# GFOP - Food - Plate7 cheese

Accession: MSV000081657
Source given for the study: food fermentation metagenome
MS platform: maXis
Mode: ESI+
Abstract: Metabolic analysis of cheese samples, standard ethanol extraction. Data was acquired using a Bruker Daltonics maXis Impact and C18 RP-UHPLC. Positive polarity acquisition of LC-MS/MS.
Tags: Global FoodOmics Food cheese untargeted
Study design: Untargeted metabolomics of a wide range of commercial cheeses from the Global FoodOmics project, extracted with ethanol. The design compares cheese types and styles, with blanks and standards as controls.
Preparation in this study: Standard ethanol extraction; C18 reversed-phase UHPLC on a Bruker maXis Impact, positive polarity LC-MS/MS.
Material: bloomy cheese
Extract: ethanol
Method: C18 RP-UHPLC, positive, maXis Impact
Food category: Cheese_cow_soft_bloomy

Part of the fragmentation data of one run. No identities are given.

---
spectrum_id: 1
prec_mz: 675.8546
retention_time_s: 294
mz: [110.0687, 136.0725, 223.1504, 251.1453, 361.1898, 376.1823, 376.6833, 379.2005, 401.2793, 411.7180, 412.2206, 514.3600, 642.4160, 675.8549]
y: [710, 646, 1000, 569, 428, 684, 346, 268, 397, 629, 279, 374, 513, 396]

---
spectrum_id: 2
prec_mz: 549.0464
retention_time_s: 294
mz: [86.0950, 127.0829, 136.0727, 142.0840, 187.1036, 188.1062, 215.0969, 253.1599, 359.6892, 416.2885, 469.7313, 470.2281, 529.3699, 530.3746]
y: [121, 121, 615, 325, 1000, 118, 78, 106, 96, 82, 135, 143, 145, 72]

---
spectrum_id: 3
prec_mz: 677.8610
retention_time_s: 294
mz: [110.0686, 136.0725, 223.1501, 251.1448, 288.1974, 361.1906, 376.1815, 401.2791, 411.7177, 412.2204, 425.7132, 514.3605, 642.4127, 675.8563]
y: [753, 684, 1000, 615, 314, 440, 682, 411, 629, 303, 263, 350, 512, 325]

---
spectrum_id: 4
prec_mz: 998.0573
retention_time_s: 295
mz: [249.1543, 258.1029, 277.1487, 405.2051, 421.1630, 441.2982, 534.2447, 535.2469, 730.9363, 843.4443, 882.4761, 882.9778, 939.5185, 998.0579]
y: [194, 292, 156, 450, 120, 252, 457, 131, 143, 157, 163, 130, 120, 1000]

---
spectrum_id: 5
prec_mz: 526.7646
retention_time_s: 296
mz: [120.0778, 166.0823, 169.0937, 199.1031, 217.1286, 219.1439, 227.0980, 245.1233, 247.1389, 316.1589, 318.1740, 326.1642, 374.1636, 471.2141]
y: [1000, 364, 142, 222, 468, 362, 478, 353, 225, 109, 99, 146, 99, 154]

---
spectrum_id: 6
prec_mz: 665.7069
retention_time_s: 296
mz: [86.0946, 136.0730, 169.1298, 183.1450, 197.1241, 211.1393, 231.1654, 249.1545, 258.1032, 277.1491, 292.1230, 342.2322, 405.2045, 534.2447]
y: [635, 1000, 361, 534, 363, 471, 694, 1000, 630, 429, 346, 344, 646, 469]

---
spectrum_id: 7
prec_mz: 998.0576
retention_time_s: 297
mz: [136.0722, 249.1538, 258.1027, 277.1494, 292.1230, 405.2039, 421.1621, 441.2982, 534.2440, 535.2471, 730.9379, 843.4424, 882.4764, 998.0568]
y: [176, 325, 500, 260, 184, 698, 181, 345, 613, 189, 192, 195, 177, 1000]

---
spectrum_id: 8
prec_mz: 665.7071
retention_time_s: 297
mz: [70.0639, 86.0945, 136.0724, 169.1307, 183.1448, 197.1247, 211.1407, 231.1664, 249.1544, 258.1024, 277.1499, 292.1224, 405.2054, 534.2453]
y: [280, 539, 1000, 283, 349, 406, 295, 596, 679, 424, 285, 292, 564, 279]

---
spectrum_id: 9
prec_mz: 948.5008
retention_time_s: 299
mz: [227.0974, 296.1906, 326.1635, 395.2563, 444.2359, 455.2558, 475.2111, 476.2148, 583.3112, 584.3143, 739.4175, 820.4722, 838.4844, 839.4873]
y: [604, 209, 482, 203, 303, 169, 1000, 244, 673, 246, 216, 274, 875, 422]

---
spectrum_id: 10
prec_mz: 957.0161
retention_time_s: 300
mz: [120.0776, 187.1395, 226.1133, 227.0983, 296.1901, 326.1638, 372.2168, 475.2111, 583.3114, 635.8400, 636.3392, 636.8477, 678.3829, 838.4847]
y: [602, 335, 298, 429, 358, 430, 263, 831, 507, 1000, 687, 251, 271, 510]

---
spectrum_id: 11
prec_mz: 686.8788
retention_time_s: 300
mz: [70.0635, 110.0682, 183.1445, 187.1031, 211.1385, 215.0974, 217.1279, 245.1779, 251.1436, 342.2309, 343.2359, 458.1762, 564.7928, 571.2568]
y: [278, 191, 789, 592, 531, 208, 175, 220, 234, 1000, 206, 217, 251, 174]

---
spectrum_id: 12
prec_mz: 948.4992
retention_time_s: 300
mz: [120.0772, 129.0992, 136.0724, 216.1286, 227.0978, 296.1900, 326.1659, 441.2931, 455.2519, 475.2121, 583.3091, 635.8392, 838.4838, 839.4852]
y: [456, 748, 482, 478, 781, 536, 667, 484, 527, 1000, 924, 491, 970, 454]

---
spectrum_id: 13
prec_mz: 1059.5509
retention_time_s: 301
mz: [136.0718, 173.1246, 292.1208, 296.1899, 300.1855, 428.2034, 583.3079, 638.3329, 647.3268, 648.3249, 714.8643, 762.3956, 1055.5980, 1056.0969]
y: [511, 272, 295, 263, 260, 303, 282, 299, 263, 282, 273, 253, 1000, 739]

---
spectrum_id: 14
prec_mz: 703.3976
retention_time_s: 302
mz: [86.0943, 136.0717, 169.1291, 181.0925, 183.1449, 199.1753, 211.1391, 227.1694, 231.1639, 258.1026, 292.1223, 421.1610, 518.2860, 647.3229]
y: [696, 1000, 233, 355, 315, 753, 229, 914, 837, 361, 811, 554, 245, 497]

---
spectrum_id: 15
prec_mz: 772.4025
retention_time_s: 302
mz: [136.0717, 197.1235, 217.1278, 244.1600, 245.1221, 251.1435, 296.1891, 337.2142, 340.1528, 365.2080, 453.2328, 583.3090, 761.7247, 762.0592]
y: [815, 616, 727, 917, 675, 704, 567, 691, 1000, 610, 592, 643, 606, 739]

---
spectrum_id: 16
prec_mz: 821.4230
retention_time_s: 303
mz: [86.0940, 120.0773, 130.0468, 136.0723, 147.0728, 183.1441, 203.0968, 211.1389, 216.0926, 231.0909, 260.1537, 324.2192, 470.2859, 635.8395]
y: [207, 413, 501, 276, 1000, 248, 244, 312, 322, 374, 578, 203, 349, 172]

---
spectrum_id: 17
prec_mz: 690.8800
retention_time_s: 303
mz: [86.0943, 136.0719, 137.0750, 193.0921, 249.1532, 250.1559, 277.1479, 288.1964, 334.1674, 371.1825, 401.2777, 469.2334, 642.4124, 690.8788]
y: [70, 1000, 97, 62, 617, 103, 241, 79, 279, 63, 69, 71, 104, 60]

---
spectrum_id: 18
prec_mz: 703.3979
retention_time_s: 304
mz: [86.0943, 136.0720, 169.1284, 181.0926, 183.1440, 199.1749, 211.1386, 227.1692, 231.1646, 258.1017, 292.1216, 390.2303, 421.1602, 647.3218]
y: [607, 1000, 248, 244, 288, 642, 244, 772, 726, 297, 701, 234, 354, 363]

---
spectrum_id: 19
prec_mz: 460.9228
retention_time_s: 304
mz: [84.0424, 86.0952, 136.0711, 137.0703, 193.0939, 197.1237, 214.1482, 249.1526, 253.1578, 271.1699, 277.1460, 288.1920, 334.1656, 401.2740]
y: [86, 181, 1000, 66, 74, 64, 92, 353, 166, 108, 205, 125, 241, 250]

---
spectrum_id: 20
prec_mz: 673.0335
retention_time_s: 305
mz: [86.0945, 110.0677, 130.0459, 147.0724, 173.1237, 183.1439, 187.1390, 201.1180, 211.1389, 215.1323, 260.1533, 284.1530, 302.1631, 470.2845]
y: [204, 124, 634, 1000, 975, 248, 342, 480, 284, 204, 448, 324, 345, 189]

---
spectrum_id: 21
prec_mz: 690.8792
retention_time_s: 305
mz: [86.0942, 136.0716, 137.0741, 193.0923, 221.0858, 249.1528, 250.1560, 277.1468, 288.1949, 334.1667, 335.1711, 401.2726, 469.2298, 642.4123]
y: [63, 1000, 104, 54, 47, 642, 102, 199, 79, 234, 59, 68, 44, 109]

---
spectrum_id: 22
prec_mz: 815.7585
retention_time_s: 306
mz: [120.0777, 197.1222, 199.1008, 227.0959, 243.1025, 249.1202, 296.1891, 326.1642, 342.1717, 356.1859, 455.2532, 475.2098, 583.3074, 584.3130]
y: [405, 318, 317, 607, 378, 301, 335, 490, 361, 282, 379, 589, 1000, 411]

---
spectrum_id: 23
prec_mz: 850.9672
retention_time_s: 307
mz: [169.1289, 183.1445, 197.1233, 211.1387, 231.1641, 324.2195, 338.1254, 409.1974, 437.1913, 438.1937, 441.2949, 550.2719, 607.2920, 630.8231]
y: [559, 256, 145, 319, 562, 171, 532, 591, 1000, 244, 392, 400, 168, 143]

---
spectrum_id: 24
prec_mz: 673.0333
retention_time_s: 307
mz: [86.0944, 110.0681, 130.0462, 147.0724, 173.1236, 183.1447, 187.1391, 201.1167, 211.1371, 215.1318, 260.1536, 284.1529, 302.1636, 397.2322]
y: [208, 152, 550, 959, 1000, 228, 373, 480, 212, 204, 389, 234, 294, 156]

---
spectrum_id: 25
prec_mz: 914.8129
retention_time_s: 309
mz: [227.0966, 249.1199, 326.1631, 340.1530, 342.1724, 453.2345, 455.2534, 475.2100, 476.2133, 583.3081, 584.3113, 638.3340, 653.3440, 654.3468]
y: [657, 264, 484, 390, 256, 522, 289, 1000, 255, 945, 345, 387, 809, 297]

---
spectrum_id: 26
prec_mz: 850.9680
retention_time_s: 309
mz: [86.0943, 169.1291, 183.1431, 197.1237, 211.1395, 231.1639, 324.2179, 338.1259, 409.1970, 437.1910, 438.1967, 441.2958, 550.2716, 607.2933]
y: [231, 744, 301, 225, 390, 630, 250, 596, 675, 1000, 231, 382, 484, 229]

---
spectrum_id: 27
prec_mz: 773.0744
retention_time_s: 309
mz: [150.0537, 199.1024, 200.1335, 227.0968, 228.1280, 245.1216, 249.1191, 326.1619, 342.1736, 455.2518, 475.2076, 583.3078, 584.3118, 638.3328]
y: [344, 280, 991, 822, 357, 248, 273, 290, 422, 453, 506, 1000, 406, 539]

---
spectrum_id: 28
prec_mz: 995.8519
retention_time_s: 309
mz: [226.1130, 227.0978, 296.1882, 326.1614, 340.1519, 453.2348, 455.2505, 583.3074, 584.3140, 635.3347, 638.3334, 653.3442, 654.3468, 933.5173]
y: [211, 352, 281, 405, 425, 529, 229, 694, 219, 301, 361, 1000, 393, 280]

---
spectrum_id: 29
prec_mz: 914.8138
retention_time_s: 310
mz: [199.1018, 227.0969, 249.1205, 326.1625, 340.1524, 342.1716, 453.2346, 455.2524, 475.2098, 583.3088, 584.3123, 638.3340, 653.3454, 654.3472]
y: [264, 737, 289, 558, 385, 292, 510, 351, 1000, 990, 365, 402, 838, 285]

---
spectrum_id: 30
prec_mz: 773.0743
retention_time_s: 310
mz: [150.0547, 199.1022, 200.1338, 227.0971, 228.1278, 245.1233, 249.1189, 326.1631, 342.1726, 455.2520, 475.2086, 583.3093, 584.3125, 638.3362]
y: [247, 344, 1000, 814, 288, 241, 299, 334, 510, 398, 385, 792, 337, 400]

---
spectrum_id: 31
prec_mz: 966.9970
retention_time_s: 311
mz: [197.1225, 217.1270, 227.0966, 235.1395, 245.1217, 296.1897, 326.1639, 340.1538, 342.1690, 455.2539, 475.2102, 583.3096, 584.3107, 638.3337]
y: [380, 289, 794, 328, 275, 288, 621, 323, 349, 376, 945, 1000, 398, 439]

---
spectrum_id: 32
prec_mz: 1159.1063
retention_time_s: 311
mz: [227.0967, 326.1626, 342.1727, 455.2551, 475.2101, 476.2136, 583.3103, 584.3151, 638.3353, 865.4588, 1032.5826, 1057.5131, 1058.5135, 1059.5187]
y: [286, 321, 98, 109, 1000, 218, 461, 109, 121, 112, 162, 588, 300, 120]

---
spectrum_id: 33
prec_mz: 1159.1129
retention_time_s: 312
mz: [201.1188, 227.0977, 323.1640, 326.1644, 392.1846, 410.1935, 475.2096, 476.2130, 491.2511, 583.3083, 840.4640, 1032.5765, 1057.5142, 1058.5200]
y: [205, 362, 252, 411, 479, 262, 1000, 220, 278, 480, 242, 226, 639, 283]

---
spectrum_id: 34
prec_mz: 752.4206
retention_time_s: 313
mz: [86.0942, 120.0772, 136.0720, 211.1399, 231.1645, 233.1590, 249.1544, 261.1536, 262.1565, 292.1224, 374.2347, 405.2036, 421.1630, 711.3763]
y: [374, 301, 218, 149, 591, 604, 146, 1000, 147, 208, 454, 151, 179, 157]

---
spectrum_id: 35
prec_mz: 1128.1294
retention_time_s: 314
mz: [233.1590, 261.1533, 292.1218, 374.2351, 405.2033, 421.1621, 441.2970, 537.2935, 665.3497, 794.3893, 795.3943, 1012.5487, 1013.0507, 1128.1288]
y: [153, 429, 102, 374, 111, 129, 241, 116, 149, 404, 176, 95, 109, 1000]

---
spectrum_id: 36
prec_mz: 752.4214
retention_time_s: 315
mz: [86.0947, 120.0783, 136.0727, 183.1442, 231.1648, 233.1589, 258.1020, 261.1534, 262.1548, 292.1229, 374.2348, 405.2047, 421.1613, 711.3809]
y: [337, 268, 242, 159, 543, 631, 176, 1000, 164, 221, 422, 136, 160, 139]

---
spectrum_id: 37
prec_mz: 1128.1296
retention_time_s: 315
mz: [233.1598, 261.1538, 292.1227, 374.2356, 405.2022, 421.1619, 441.2971, 537.2953, 665.3506, 794.3906, 795.3932, 1013.0490, 1103.5881, 1128.1293]
y: [213, 632, 156, 585, 153, 189, 342, 177, 198, 546, 213, 131, 124, 1000]

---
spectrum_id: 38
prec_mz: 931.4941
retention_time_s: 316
mz: [136.0725, 143.1146, 169.1292, 231.1651, 233.1236, 261.1176, 613.7887, 649.3071, 649.8090, 722.8391, 723.3403, 779.3813, 779.8828, 836.4238]
y: [551, 791, 431, 911, 679, 459, 477, 1000, 638, 625, 465, 595, 502, 433]

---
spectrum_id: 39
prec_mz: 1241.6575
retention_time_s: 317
mz: [441.2975, 649.3079, 730.9366, 734.3578, 807.8914, 864.4310, 864.9324, 920.9715, 921.4730, 1131.0502, 1131.5524, 1132.0533, 1151.6675, 1241.6571]
y: [643, 589, 625, 571, 514, 708, 651, 521, 538, 667, 825, 511, 665, 1000]

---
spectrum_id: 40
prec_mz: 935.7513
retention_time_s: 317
mz: [136.0723, 143.1150, 169.1293, 171.1092, 231.1646, 233.1231, 261.1169, 292.1222, 614.2908, 649.3063, 649.8113, 650.3120, 723.3408, 779.8799]
y: [586, 1000, 414, 519, 931, 698, 588, 375, 372, 577, 671, 437, 480, 360]

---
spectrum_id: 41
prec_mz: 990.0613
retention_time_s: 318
mz: [120.0777, 217.1295, 219.1284, 227.0981, 323.1637, 326.1642, 392.1848, 410.1945, 475.2105, 491.2505, 583.3100, 742.3547, 742.8583, 840.4664]
y: [550, 496, 553, 494, 549, 523, 1000, 567, 888, 608, 691, 763, 571, 371]

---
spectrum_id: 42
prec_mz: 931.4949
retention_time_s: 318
mz: [136.0722, 143.1140, 169.1302, 171.1095, 231.1656, 233.1236, 261.1172, 613.7883, 649.3077, 649.8082, 722.8404, 723.3392, 779.3797, 779.8824]
y: [558, 967, 590, 463, 987, 725, 455, 476, 1000, 613, 498, 451, 558, 455]

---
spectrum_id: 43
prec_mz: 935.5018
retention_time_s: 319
mz: [86.0941, 136.0717, 143.1141, 169.1301, 171.1080, 197.1233, 211.1377, 231.1654, 233.1224, 261.1179, 292.1230, 649.3068, 649.8083, 779.8774]
y: [381, 682, 1000, 584, 327, 333, 336, 830, 699, 464, 415, 591, 489, 375]

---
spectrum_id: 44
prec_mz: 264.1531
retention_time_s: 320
mz: [103.0500, 120.0522, 120.0782, 166.0817]
y: [102, 46, 1000, 146]

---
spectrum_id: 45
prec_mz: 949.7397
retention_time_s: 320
mz: [86.0944, 120.0767, 173.1246, 183.1456, 201.1178, 245.1076, 300.1851, 340.1538, 342.2305, 455.2571, 583.3123, 584.3136, 638.3350, 827.4136]
y: [222, 232, 379, 172, 333, 1000, 306, 216, 281, 178, 496, 182, 237, 180]

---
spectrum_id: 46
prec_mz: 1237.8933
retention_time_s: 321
mz: [227.0986, 326.1635, 340.1558, 342.1722, 453.2367, 455.2554, 457.2543, 475.2120, 583.3111, 584.3112, 638.3383, 864.4349, 1032.5916, 1057.5106]
y: [413, 375, 253, 214, 234, 200, 226, 815, 1000, 325, 369, 182, 215, 288]

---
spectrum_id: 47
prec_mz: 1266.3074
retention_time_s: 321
mz: [245.1075, 246.1109, 340.1548, 342.1734, 342.2310, 455.2533, 583.3110, 584.3156, 638.3359, 827.4113, 828.4123, 968.5017, 1032.5844, 1033.5952]
y: [1000, 109, 105, 90, 110, 125, 527, 169, 172, 407, 167, 82, 158, 87]

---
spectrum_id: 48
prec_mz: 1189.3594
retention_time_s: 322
mz: [120.0773, 173.1242, 201.1196, 219.1298, 302.1648, 323.1640, 332.2113, 392.1846, 410.1962, 491.2525, 509.2634, 622.3475, 840.4687, 841.4634]
y: [281, 793, 709, 564, 553, 725, 404, 999, 723, 991, 311, 386, 1000, 532]

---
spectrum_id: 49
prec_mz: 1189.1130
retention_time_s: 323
mz: [173.1252, 201.1186, 219.1312, 284.1543, 302.1662, 323.1643, 332.2115, 392.1835, 410.1961, 491.2525, 509.2622, 622.3425, 840.4638, 841.4681]
y: [968, 537, 414, 284, 403, 658, 407, 1000, 896, 854, 305, 314, 756, 403]

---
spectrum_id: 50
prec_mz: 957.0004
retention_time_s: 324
mz: [120.0780, 201.1200, 217.1299, 219.1288, 227.0974, 233.0895, 245.1227, 326.1647, 340.1569, 392.1848, 475.2129, 583.3140, 638.3358, 933.5204]
y: [452, 367, 399, 386, 706, 500, 367, 535, 562, 388, 1000, 785, 411, 382]

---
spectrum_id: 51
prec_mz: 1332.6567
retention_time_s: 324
mz: [217.1293, 226.1503, 233.0909, 245.1229, 261.0857, 410.1956, 491.2521, 509.2606, 622.3425, 840.4656, 841.4707, 998.4440, 1218.5648, 1219.5670]
y: [320, 219, 446, 292, 294, 266, 295, 248, 272, 1000, 459, 220, 367, 293]

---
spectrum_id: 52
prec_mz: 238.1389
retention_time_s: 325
mz: [109.0618, 119.0827, 121.0860, 136.1093, 137.0943, 148.0726, 150.1231, 178.1194, 179.1232, 238.1394]
y: [69, 36, 32, 247, 44, 171, 47, 1000, 83, 156]

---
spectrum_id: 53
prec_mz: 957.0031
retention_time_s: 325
mz: [120.0788, 173.1246, 217.1286, 227.0978, 233.0901, 245.1232, 326.1652, 340.1543, 455.2549, 475.2130, 583.3123, 584.3169, 638.3380, 933.5225]
y: [449, 301, 491, 589, 383, 439, 518, 565, 359, 1000, 846, 327, 362, 314]

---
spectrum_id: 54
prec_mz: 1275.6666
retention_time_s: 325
mz: [227.0987, 326.1641, 340.1558, 455.2566, 475.2129, 476.2153, 583.3124, 584.3153, 638.3401, 871.4513, 1032.5880, 1033.5928, 1057.5194, 1058.5210]
y: [254, 290, 106, 125, 1000, 258, 589, 200, 286, 107, 221, 125, 345, 194]

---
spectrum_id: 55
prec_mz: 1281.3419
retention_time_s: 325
mz: [227.0978, 326.1640, 340.1545, 409.2364, 455.2543, 475.2129, 476.2157, 583.3113, 584.3150, 638.3370, 1032.5881, 1033.5928, 1057.5176, 1058.5248]
y: [269, 221, 104, 102, 101, 1000, 220, 475, 160, 247, 166, 108, 263, 160]

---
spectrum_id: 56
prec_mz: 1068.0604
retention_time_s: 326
mz: [201.1182, 227.0987, 300.1871, 326.1645, 340.1559, 453.2379, 583.3129, 584.3145, 638.3376, 933.5231, 968.0011, 968.5044, 1032.5863, 1033.5897]
y: [422, 363, 865, 478, 791, 533, 903, 364, 536, 453, 426, 506, 1000, 533]

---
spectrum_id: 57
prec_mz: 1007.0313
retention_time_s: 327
mz: [201.1193, 227.0983, 249.1209, 300.1863, 326.1645, 340.1545, 453.2380, 455.2549, 463.2456, 475.2128, 476.2159, 583.3137, 584.3166, 638.3394]
y: [294, 606, 255, 630, 476, 490, 336, 252, 240, 1000, 266, 929, 343, 383]

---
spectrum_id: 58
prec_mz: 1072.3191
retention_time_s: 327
mz: [201.1199, 226.1131, 227.0978, 296.1899, 300.1858, 326.1654, 340.1550, 453.2380, 463.2425, 583.3109, 584.3135, 638.3377, 1032.5913, 1033.5914]
y: [576, 377, 474, 452, 1000, 515, 957, 567, 396, 822, 408, 500, 642, 478]

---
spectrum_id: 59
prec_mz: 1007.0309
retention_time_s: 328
mz: [201.1202, 227.0974, 249.1217, 300.1859, 326.1640, 340.1556, 342.1746, 453.2360, 455.2554, 475.2131, 476.2166, 583.3122, 584.3141, 638.3376]
y: [315, 638, 265, 525, 476, 445, 248, 302, 312, 1000, 249, 861, 321, 344]

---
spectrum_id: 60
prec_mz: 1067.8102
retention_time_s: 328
mz: [226.1143, 227.0982, 296.1917, 300.1863, 326.1646, 340.1538, 453.2369, 463.2446, 583.3087, 638.3373, 933.5260, 969.0008, 1032.5975, 1033.5903]
y: [399, 512, 423, 1000, 463, 922, 616, 420, 942, 578, 462, 451, 832, 546]

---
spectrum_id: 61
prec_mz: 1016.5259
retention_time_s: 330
mz: [120.0781, 173.1253, 201.1202, 227.0985, 249.1227, 300.1858, 326.1641, 340.1559, 342.1747, 453.2394, 463.2456, 475.2153, 583.3121, 638.3400]
y: [268, 244, 567, 512, 264, 1000, 407, 430, 233, 262, 297, 623, 454, 226]

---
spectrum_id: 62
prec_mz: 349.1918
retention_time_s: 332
mz: [105.0676, 125.0963, 139.1061, 155.1062, 165.1252, 295.2243, 296.2244, 349.1927]
y: [40, 44, 53, 41, 47, 40, 39, 1000]

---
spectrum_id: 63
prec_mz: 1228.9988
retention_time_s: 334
mz: [226.1137, 227.0987, 300.1875, 340.1543, 342.1754, 453.2368, 455.2597, 541.2874, 583.3136, 584.3160, 698.3774, 699.3780, 935.5320, 1075.5627]
y: [180, 231, 265, 231, 199, 172, 401, 218, 772, 277, 1000, 358, 271, 189]

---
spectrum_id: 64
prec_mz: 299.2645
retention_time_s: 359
mz: [128.1077, 130.0792, 131.0830, 145.0989, 146.1012, 147.1143, 159.1156, 169.0987, 183.1144, 185.1287, 197.1285, 211.1438, 284.1724, 285.1801]
y: [30, 35, 102, 1000, 118, 39, 37, 82, 40, 52, 147, 52, 68, 38]

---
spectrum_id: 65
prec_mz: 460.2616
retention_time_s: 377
mz: [107.0837, 111.0415, 119.0840, 120.0850, 129.0534, 133.0632, 135.0781, 136.0811, 147.0600, 281.1375, 415.2053]
y: [43, 51, 1000, 100, 52, 56, 626, 58, 32, 86, 121]

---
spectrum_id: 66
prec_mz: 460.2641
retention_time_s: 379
mz: [91.0532, 107.0843, 111.0420, 119.0834, 120.0874, 129.0550, 135.0786, 136.0832, 147.0605, 281.1323, 415.2051]
y: [33, 114, 47, 1000, 155, 38, 568, 62, 41, 56, 65]

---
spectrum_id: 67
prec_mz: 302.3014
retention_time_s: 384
mz: [88.0750, 106.0801, 284.2906, 302.3018]
y: [49, 41, 102, 1000]

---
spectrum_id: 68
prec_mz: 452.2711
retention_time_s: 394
mz: [135.1118, 155.0084, 173.0214, 237.2173, 280.2592, 311.2535, 312.2569]
y: [53, 59, 99, 57, 159, 1000, 199]

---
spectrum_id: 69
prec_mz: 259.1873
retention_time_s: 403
mz: [83.0486, 101.0583, 102.0627, 111.0427, 112.0476, 129.0522, 147.0634]
y: [193, 1000, 32, 597, 41, 685, 155]

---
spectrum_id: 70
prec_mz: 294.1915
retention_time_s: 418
mz: [98.9756, 109.0983, 112.0262, 112.9902, 130.9992, 149.0104, 167.0199, 183.1728, 223.0487, 239.1302, 257.1421, 257.2100, 275.1504, 276.1533]
y: [54, 54, 80, 88, 630, 578, 246, 59, 176, 193, 304, 117, 1000, 116]

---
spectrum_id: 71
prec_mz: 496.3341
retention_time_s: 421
mz: [86.0952, 104.1049, 124.9986, 184.0703, 185.0731, 313.2707, 478.3277, 496.3387]
y: [49, 168, 58, 1000, 47, 69, 62, 225]

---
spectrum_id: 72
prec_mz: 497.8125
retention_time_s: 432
mz: [89.0586, 121.0628, 133.0845, 147.0788, 233.1866, 234.1898, 277.2147, 407.1929, 451.2273, 495.2483]
y: [356, 588, 536, 715, 1000, 273, 378, 316, 322, 430]

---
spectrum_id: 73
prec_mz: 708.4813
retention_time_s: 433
mz: [89.0585, 121.0629, 133.0840, 147.0786, 165.0887, 177.1104, 233.1871, 234.1912, 277.2124, 278.2150, 321.2375, 691.4567, 692.4592, 708.4813]
y: [289, 173, 1000, 179, 195, 424, 751, 138, 990, 236, 146, 396, 172, 733]

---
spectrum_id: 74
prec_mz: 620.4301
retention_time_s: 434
mz: [89.0585, 121.0632, 133.0842, 147.0784, 165.0888, 177.1106, 233.1870, 277.2132, 278.2169, 477.9845, 539.9995, 558.0112, 603.4033, 620.4293]
y: [382, 257, 875, 228, 336, 355, 881, 1000, 227, 197, 528, 176, 336, 340]

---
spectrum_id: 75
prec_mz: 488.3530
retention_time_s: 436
mz: [89.0593, 121.0627, 133.0852, 147.0798, 165.0883, 177.1123, 209.1142, 233.1877, 234.1912, 277.2154, 278.2170, 359.2015, 360.2109, 471.3277]
y: [256, 714, 595, 286, 559, 293, 181, 1000, 181, 762, 231, 516, 174, 155]

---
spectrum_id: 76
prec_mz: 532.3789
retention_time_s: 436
mz: [89.0595, 121.0618, 133.0854, 147.0752, 165.0883, 177.1075, 209.1137, 233.1879, 234.1864, 277.2136, 278.2198, 321.2358, 403.2287, 515.3452]
y: [363, 291, 530, 217, 408, 214, 251, 1000, 165, 820, 153, 203, 216, 209]

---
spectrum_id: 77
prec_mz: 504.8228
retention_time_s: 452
mz: [89.0590, 121.0642, 133.0834, 247.2054, 291.2294, 359.2065]
y: [594, 533, 609, 1000, 487, 447]

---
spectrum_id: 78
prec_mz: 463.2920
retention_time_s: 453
mz: [186.0852, 451.2309, 460.2645, 460.7606, 463.2966]
y: [46, 31, 84, 69, 1000]

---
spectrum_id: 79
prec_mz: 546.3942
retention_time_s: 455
mz: [121.0623, 133.0835, 147.0734, 165.0891, 177.1098, 209.1155, 247.2049, 248.2090, 291.2287, 292.2342, 335.2509, 403.2280, 529.3630, 530.3731]
y: [262, 546, 118, 235, 344, 178, 756, 203, 1000, 156, 189, 347, 243, 112]

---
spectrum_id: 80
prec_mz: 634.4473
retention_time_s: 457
mz: [89.0588, 121.0648, 133.0842, 147.0778, 165.0896, 177.1102, 209.1147, 247.2038, 248.2074, 291.2288, 292.2307, 491.2814, 617.4170, 634.4469]
y: [365, 178, 876, 150, 203, 415, 143, 1000, 167, 873, 218, 158, 293, 405]

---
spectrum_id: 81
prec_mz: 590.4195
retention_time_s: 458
mz: [89.0581, 121.0631, 133.0839, 147.0779, 165.0891, 177.1092, 209.1143, 247.2025, 248.2057, 291.2289, 292.2331, 447.2542, 573.3912, 590.4170]
y: [307, 250, 721, 178, 325, 375, 133, 881, 137, 1000, 222, 243, 330, 151]

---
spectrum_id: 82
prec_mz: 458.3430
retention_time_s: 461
mz: [89.0586, 121.0636, 122.0670, 133.0836, 147.0794, 165.0898, 209.1150, 247.2027, 248.2058, 291.2307, 315.1779, 316.1790, 337.1585, 357.2278]
y: [212, 1000, 107, 487, 253, 558, 171, 635, 150, 326, 603, 103, 156, 108]

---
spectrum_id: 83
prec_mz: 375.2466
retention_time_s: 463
mz: [249.1072, 303.1805, 375.2462]
y: [43, 116, 1000]

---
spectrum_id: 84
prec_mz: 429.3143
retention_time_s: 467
mz: [120.0799, 166.0843, 429.3149]
y: [131, 61, 1000]

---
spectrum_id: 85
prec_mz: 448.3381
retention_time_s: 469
mz: [103.0531, 120.0790, 121.0818, 131.0471, 149.0550, 166.0837, 167.0864]
y: [36, 1000, 108, 34, 31, 670, 56]

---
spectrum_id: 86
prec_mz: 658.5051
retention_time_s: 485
mz: [89.0570, 133.0854, 175.0949, 177.1127, 221.1356, 459.2248, 459.2725, 460.2758, 658.4975]
y: [367, 1000, 122, 419, 205, 91, 662, 176, 112]

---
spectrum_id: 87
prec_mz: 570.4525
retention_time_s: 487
mz: [89.0593, 133.0842, 134.0894, 177.1105, 178.1147, 221.1375, 283.1686, 327.1970, 371.2226, 372.2275, 570.4543]
y: [491, 1000, 88, 453, 52, 85, 52, 103, 561, 68, 57]

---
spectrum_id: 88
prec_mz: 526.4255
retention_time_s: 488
mz: [89.0589, 133.0840, 134.0862, 177.1076, 195.1234, 239.1451, 283.1738, 327.1994, 328.2055]
y: [274, 1000, 69, 265, 67, 56, 64, 372, 81]

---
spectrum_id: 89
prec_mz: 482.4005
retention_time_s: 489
mz: [89.0584, 133.0856, 177.1116, 283.1752, 337.2057]
y: [530, 1000, 256, 634, 196]

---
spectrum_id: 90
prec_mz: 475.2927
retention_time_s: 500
mz: [251.0441, 252.0499, 307.1068, 308.1080, 363.1676, 364.1723, 419.2273, 420.2293]
y: [898, 89, 839, 190, 1000, 225, 117, 40]

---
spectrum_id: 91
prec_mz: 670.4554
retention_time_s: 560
mz: [117.0914, 233.1742, 505.3313, 667.4030, 670.4512]
y: [52, 43, 65, 59, 1000]
